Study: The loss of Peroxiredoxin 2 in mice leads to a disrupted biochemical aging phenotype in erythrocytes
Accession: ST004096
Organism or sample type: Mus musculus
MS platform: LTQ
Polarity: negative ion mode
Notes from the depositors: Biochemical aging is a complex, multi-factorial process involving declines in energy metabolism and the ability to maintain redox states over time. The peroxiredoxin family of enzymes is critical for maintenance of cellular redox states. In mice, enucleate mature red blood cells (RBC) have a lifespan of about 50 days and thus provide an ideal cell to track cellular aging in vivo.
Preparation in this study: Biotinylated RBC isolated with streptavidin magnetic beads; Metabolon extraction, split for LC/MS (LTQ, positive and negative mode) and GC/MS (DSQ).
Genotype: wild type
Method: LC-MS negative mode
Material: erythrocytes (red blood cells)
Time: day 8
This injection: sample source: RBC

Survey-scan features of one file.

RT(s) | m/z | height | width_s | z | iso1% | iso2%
326 | 872.5 | 4.5e3 | 3 | - | - | -
326 | 142.3 | 4.4e3 | 5 | - | - | -
326 | 337.4 | 1.4e4 | 3 | - | - | -
326 | 342.6 | 1.1e4 | 3 | - | - | -
326 | 807.4 | 8.6e3 | 1 | - | - | -
326 | 424.4 | 8.5e3 | 5 | - | - | -
326 | 411.4 | 8.2e3 | 3 | - | - | -
326 | 388.4 | 7.4e3 | 4 | - | - | -
326 | 430.1 | 7.1e3 | 3 | - | - | -
326 | 505.7 | 6.7e3 | 4 | - | - | -
326 | 532.5 | 6.4e3 | 6 | - | - | -
326 | 487.3 | 5.4e3 | 2 | - | - | -
326 | 596.3 | 4.0e3 | 3 | - | - | -
326 | 321.4 | 1.4e4 | 2 | - | - | -
326 | 357.3 | 1.4e4 | 7 | - | - | -
326 | 442.4 | 1.2e4 | 5 | - | - | -
326 | 387.4 | 8.3e3 | 3 | - | - | -
326 | 570.2 | 6.0e3 | 4 | - | - | -
326 | 723.3 | 5.8e3 | 4 | - | - | -
326 | 871.1 | 4.6e3 | 4 | - | - | -
326 | 787.0 | 4.4e3 | 3 | - | - | -
326 | 486.2 | 4.2e3 | 8 | - | - | -
327 | 398.9 | 1.5e4 | 2 | - | - | -
327 | 818.0 | 1.1e4 | 4 | - | - | -
327 | 391.3 | 7.6e3 | 8 | - | - | -
327 | 479.4 | 7.3e3 | 13 | - | - | -
327 | 877.8 | 5.6e3 | 6 | - | - | -
327 | 677.4 | 5.3e3 | 3 | - | - | -
327 | 954.7 | 2.5e3 | 2 | - | - | -
327 | 401.4 | 1.4e4 | 4 | - | - | -
327 | 819.4 | 1.3e4 | 8 | - | - | -
327 | 385.2 | 1.3e4 | 6 | - | - | -
327 | 420.3 | 1.1e4 | 5 | - | - | -
327 | 414.5 | 8.4e3 | 6 | - | - | -
327 | 435.2 | 7.9e3 | 5 | - | - | -
327 | 478.4 | 6.4e3 | 7 | - | - | -
327 | 633.6 | 5.8e3 | 4 | - | - | -
327 | 860.3 | 5.8e3 | 5 | - | - | -
327 | 862.6 | 4.6e3 | 4 | - | - | -
327 | 504.6 | 4.6e3 | 8 | - | - | -
327 | 437.6 | 4.2e3 | 3 | - | - | -
327 | 723.9 | 4.1e3 | 4 | - | - | -
327 | 557.4 | 2.9e3 | 3 | - | - | -
328 | 761.6 | 1.5e4 | 3 | - | - | -
328 | 664.6 | 9.6e3 | 2 | 1 | 45 | -
328 | 180.1 | 8.6e3 | 3 | - | - | -
328 | 465.2 | 8.1e3 | 9 | - | - | -
328 | 466.1 | 7.2e3 | 2 | - | - | -
328 | 322.5 | 6.4e3 | 3 | - | - | -
328 | 493.6 | 5.9e3 | 4 | - | - | -
328 | 736.4 | 5.7e3 | 3 | - | - | -
328 | 710.0 | 4.5e3 | 4 | - | - | -
328 | 766.6 | 4.0e3 | 3 | - | - | -
328 | 811.3 | 3.5e3 | 3 | - | - | -
328 | 355.4 | 1.3e4 | 4 | - | - | -
328 | 477.5 | 9.4e3 | 1 | - | - | -
328 | 108.0 | 6.7e3 | 3 | - | - | -
328 | 720.8 | 6.2e3 | 5 | - | - | -
328 | 202.2 | 5.9e3 | 3 | - | - | -
328 | 273.3 | 4.4e3 | 2 | - | - | -
328 | 879.7 | 4.1e3 | 5 | - | - | -
328 | 420.7 | 1.5e4 | 8 | - | - | -
328 | 541.2 | 1.1e4 | 3 | - | - | -
328 | 543.1 | 1.0e4 | 3 | 1 | 39 | -
328 | 587.3 | 6.5e3 | 3 | - | - | -
328 | 549.4 | 6.1e3 | 4 | - | - | -
328 | 585.2 | 5.5e3 | 3 | - | - | -
329 | 310.7 | 1.5e4 | 8 | - | - | -
329 | 507.5 | 1.4e4 | 4 | - | - | -
329 | 374.2 | 1.4e4 | 6 | - | - | -
329 | 804.3 | 1.3e4 | 2 | - | - | -
329 | 868.2 | 1.1e4 | 3 | - | - | -
329 | 275.1 | 1.1e4 | 3 | - | - | -
329 | 468.4 | 1.1e4 | 4 | - | - | -
329 | 822.3 | 9.0e3 | 7 | - | - | -
329 | 369.5 | 8.2e3 | 11 | - | - | -
329 | 458.3 | 8.1e3 | 2 | - | - | -
329 | 577.5 | 7.6e3 | 4 | - | - | -
329 | 126.2 | 7.4e3 | 9 | - | - | -
329 | 538.6 | 6.6e3 | 8 | - | - | -
329 | 859.5 | 6.1e3 | 5 | - | - | -
329 | 484.5 | 5.7e3 | 5 | - | - | -
329 | 595.7 | 5.4e3 | 2 | - | - | -
329 | 204.2 | 4.8e3 | 6 | - | - | -
329 | 814.8 | 4.6e3 | 4 | - | - | -
329 | 818.2 | 1.4e4 | 6 | - | - | -
329 | 469.6 | 1.4e4 | 2 | 1 | 33 | -
329 | 315.3 | 1.2e4 | 6 | - | - | -
329 | 533.5 | 1.1e4 | 2 | - | - | -
329 | 387.0 | 1.1e4 | 2 | - | - | -
329 | 529.3 | 1.0e4 | 3 | - | - | -
329 | 628.7 | 8.7e3 | 3 | - | - | -
329 | 852.4 | 8.6e3 | 8 | - | - | -
329 | 658.7 | 8.5e3 | 4 | - | - | -
329 | 508.4 | 8.3e3 | 5 | - | - | -
329 | 846.6 | 8.0e3 | 11 | - | - | -
329 | 731.6 | 7.7e3 | 5 | - | - | -
329 | 574.4 | 7.4e3 | 4 | - | - | -
329 | 919.5 | 7.0e3 | 3 | - | - | -
329 | 918.6 | 6.5e3 | 4 | - | - | -
329 | 778.7 | 6.5e3 | 4 | - | - | -
329 | 605.2 | 6.0e3 | 3 | - | - | -
329 | 589.2 | 5.7e3 | 2 | - | - | -
329 | 362.3 | 5.3e3 | 8 | - | - | -
329 | 655.1 | 5.2e3 | 2 | - | - | -
329 | 885.2 | 5.1e3 | 3 | - | - | -
329 | 596.5 | 4.5e3 | 5 | - | - | -
329 | 707.8 | 3.9e3 | 3 | - | - | -
329 | 793.7 | 1.4e4 | 3 | - | - | -
329 | 375.2 | 1.4e4 | 3 | - | - | -
329 | 152.2 | 1.2e4 | 13 | - | - | -
329 | 598.1 | 9.4e3 | 3 | 1 | 55 | -
329 | 622.4 | 8.7e3 | 3 | - | - | -
329 | 584.1 | 8.2e3 | 3 | - | - | -
329 | 195.2 | 7.4e3 | 10 | - | - | -
329 | 774.3 | 7.3e3 | 8 | - | - | -
329 | 570.8 | 7.0e3 | 5 | - | - | -
329 | 386.2 | 7.0e3 | 3 | - | - | -
329 | 673.3 | 6.7e3 | 3 | - | - | -
329 | 597.1 | 6.3e3 | 5 | - | - | -
329 | 836.8 | 5.2e3 | 6 | - | - | -
329 | 638.8 | 4.8e3 | 3 | - | - | -
329 | 902.6 | 4.7e3 | 4 | - | - | -
329 | 503.3 | 3.1e3 | 3 | - | - | -
330 | 118.2 | 6.9e3 | 15 | - | - | -
330 | 686.6 | 5.8e3 | 2 | - | - | -
330 | 154.2 | 4.9e3 | 14 | - | - | -
330 | 706.5 | 4.9e3 | 5 | - | - | -
330 | 246.0 | 3.2e3 | 2 | - | - | -
330 | 713.3 | 2.8e3 | 3 | - | - | -
330 | 409.4 | 1.3e4 | 7 | - | - | -
330 | 660.6 | 1.2e4 | 9 | - | - | -
330 | 230.2 | 1.0e4 | 7 | - | - | -
330 | 426.6 | 7.7e3 | 4 | - | - | -
330 | 387.9 | 7.4e3 | 3 | - | - | -
330 | 798.3 | 5.9e3 | 2 | - | - | -
330 | 887.3 | 5.2e3 | 6 | - | - | -
330 | 669.4 | 4.3e3 | 3 | - | - | -
330 | 668.5 | 4.2e3 | 3 | - | - | -
330 | 615.3 | 3.9e3 | 4 | - | - | -
331 | 719.6 | 1.3e4 | 9 | 1 | 49 | -
331 | 561.6 | 1.2e4 | 7 | - | - | -
331 | 144.3 | 1.1e4 | 3 | - | - | -
331 | 396.5 | 1.1e4 | 6 | - | - | -
331 | 438.3 | 9.6e3 | 2 | - | - | -
331 | 174.3 | 9.1e3 | 8 | - | - | -
331 | 182.2 | 9.0e3 | 6 | - | - | -
331 | 401.1 | 8.7e3 | 6 | - | - | -
331 | 591.4 | 8.3e3 | 5 | - | - | -
331 | 485.3 | 8.2e3 | 2 | - | - | -
331 | 681.2 | 7.5e3 | 3 | - | - | -
331 | 837.5 | 7.4e3 | 4 | - | - | -
331 | 237.2 | 7.4e3 | 2 | - | - | -
331 | 463.5 | 6.9e3 | 7 | - | - | -
331 | 434.4 | 6.6e3 | 10 | - | - | -
331 | 368.4 | 6.1e3 | 3 | - | - | -
331 | 140.3 | 4.7e3 | 6 | - | - | -
331 | 498.4 | 3.9e3 | 6 | - | - | -
331 | 724.8 | 3.9e3 | 3 | - | - | -
331 | 684.8 | 3.6e3 | 4 | - | - | -
331 | 608.2 | 3.0e3 | 5 | - | - | -
331 | 400.3 | 1.3e4 | 3 | - | - | -
331 | 356.3 | 1.3e4 | 2 | - | - | -
331 | 592.7 | 7.2e3 | 6 | - | - | -
331 | 606.7 | 6.8e3 | 7 | - | - | -
331 | 770.5 | 6.7e3 | 2 | - | - | -
331 | 264.3 | 6.3e3 | 7 | - | - | -
331 | 858.6 | 6.2e3 | 2 | - | - | -
331 | 639.6 | 6.2e3 | 2 | - | - | -
331 | 497.5 | 6.0e3 | 4 | - | - | -
331 | 888.0 | 5.4e3 | 6 | - | - | -
331 | 690.3 | 5.3e3 | 5 | - | - | -
331 | 236.2 | 4.7e3 | 7 | - | - | -
331 | 156.2 | 3.6e3 | 4 | - | - | -
331 | 662.8 | 1.2e4 | 7 | - | - | -
331 | 384.8 | 1.1e4 | 3 | - | - | -
331 | 197.2 | 8.6e3 | 9 | - | - | -
331 | 496.5 | 6.7e3 | 2 | - | - | -
331 | 695.6 | 5.4e3 | 2 | - | - | -
332 | 354.5 | 9.9e3 | 5 | - | - | -
332 | 667.5 | 9.5e3 | 4 | - | - | -
332 | 385.4 | 8.3e3 | 10 | - | - | -
332 | 389.2 | 8.0e3 | 6 | - | - | -
332 | 689.7 | 7.1e3 | 4 | - | - | -
332 | 292.6 | 7.1e3 | 3 | - | - | -
332 | 864.3 | 6.5e3 | 5 | - | - | -
332 | 869.2 | 6.5e3 | 4 | - | - | -
332 | 462.5 | 5.8e3 | 11 | - | - | -
332 | 777.5 | 4.4e3 | 3 | - | - | -
332 | 624.2 | 3.1e3 | 3 | - | - | -
332 | 661.7 | 7.3e3 | 7 | - | - | -
332 | 843.9 | 6.0e3 | 3 | - | - | -
332 | 856.3 | 6.0e3 | 3 | - | - | -
332 | 654.1 | 5.3e3 | 5 | - | - | -
332 | 622.8 | 4.8e3 | 3 | - | - | -
332 | 796.4 | 1.0e4 | 2 | - | - | -
332 | 709.2 | 9.8e3 | 3 | 1 | 39 | -
332 | 618.5 | 6.1e3 | 2 | - | - | -
332 | 508.9 | 6.0e3 | 6 | - | - | -
332 | 594.7 | 5.6e3 | 3 | - | - | -
